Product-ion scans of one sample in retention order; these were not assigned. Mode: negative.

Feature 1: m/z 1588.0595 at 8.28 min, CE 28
m/z	112.1007	152.9961	255.2332	255.2588	256.2368	283.2657	300.9706	303.2336	391.2262	409.2389	439.2222	695.4639	782.4992	783.4979
Relative	15	382	906	14	37	22	60	149	185	89	23	125	999	88

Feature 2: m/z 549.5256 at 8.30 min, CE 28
m/z	61.0588	61.0627	229.2271	300.9785	543.2545	549.5264
Relative	23	12	7	21	7	999

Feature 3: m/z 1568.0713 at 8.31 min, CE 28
m/z	140.0119	196.0376	257.2273	279.2336	280.2357	281.2491	282.2525	301.2182	302.2215	303.2337	304.2385	736.4930	762.5093	763.5127
Relative	54	60	73	290	68	349	93	268	75	313	81	68	999	873

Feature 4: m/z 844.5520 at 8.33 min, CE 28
m/z	59.0148	78.9588	96.9700	152.9963	176.0113	194.0227	229.1967	250.0473	283.2667	284.2701	327.2338	419.2579	534.3195	844.5518
Relative	30	111	33	276	27	48	26	32	973	52	263	185	27	999

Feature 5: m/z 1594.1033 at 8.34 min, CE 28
m/z	241.2173	255.2330	279.2333	281.2492	283.2440	301.2206	303.2336	305.2484	327.2337	728.5237	762.5098	788.5371	790.5396	850.5626
Relative	311	456	999	131	119	97	152	95	274	565	367	684	685	518

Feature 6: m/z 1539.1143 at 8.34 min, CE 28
m/z	168.0434	217.2534	255.2327	327.2307	363.5602	435.2976	499.5361	673.5288	674.5345	733.5531	790.5370	850.5546	1243.3717	1488.3845
Relative	280	22	71	23	16	17	21	999	108	267	73	48	15	17

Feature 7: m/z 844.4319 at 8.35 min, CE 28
m/z	59.0147	78.9587	96.9700	152.9961	176.0121	194.0228	229.1961	250.0488	283.2664	284.2704	327.2339	419.2578	463.2243	534.3232
Relative	24	130	42	314	25	58	32	34	999	51	261	196	30	31

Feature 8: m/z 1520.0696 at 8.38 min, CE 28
m/z	140.0123	196.0379	255.2334	277.2175	278.2204	279.2333	280.2359	281.2488	305.2496	712.4935	713.4964	738.5090	739.5102	1520.0630
Relative	47	32	94	386	22	999	40	167	30	205	27	923	72	52

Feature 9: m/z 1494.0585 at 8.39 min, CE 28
m/z	196.0373	212.8688	237.9992	255.2336	277.1825	277.2175	299.3278	300.9753	363.7308	712.4938	713.4908	1494.0549
Relative	31	160	32	414	38	915	31	51	33	999	93	37

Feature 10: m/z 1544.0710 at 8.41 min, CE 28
m/z	140.0121	196.0383	229.1963	255.2332	256.2367	283.2435	327.2337	452.2788	762.5090	763.5118	1544.0709
Relative	40	34	23	449	15	136	200	46	999	93	34

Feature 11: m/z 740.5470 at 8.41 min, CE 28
m/z	78.9587	152.9962	171.0064	241.2177	242.2212	279.2314	280.2368	281.2455	288.2932	289.2964	300.9456	300.9850	377.2088	740.5472
Relative	37	102	41	379	22	14	17	13	999	77	16	14	12	426

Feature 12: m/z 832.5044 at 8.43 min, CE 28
m/z	78.9587	152.9963	256.2359	279.2338	283.2675	284.2671	300.9426	300.9866	327.2343	430.8607	437.2665	458.4568	524.3008	690.9728
Relative	404	850	97	91	999	78	316	320	458	81	282	81	101	89

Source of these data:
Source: Mus musculus
Instrument: Thermo Q Exactive HF hybrid Orbitrap
Sample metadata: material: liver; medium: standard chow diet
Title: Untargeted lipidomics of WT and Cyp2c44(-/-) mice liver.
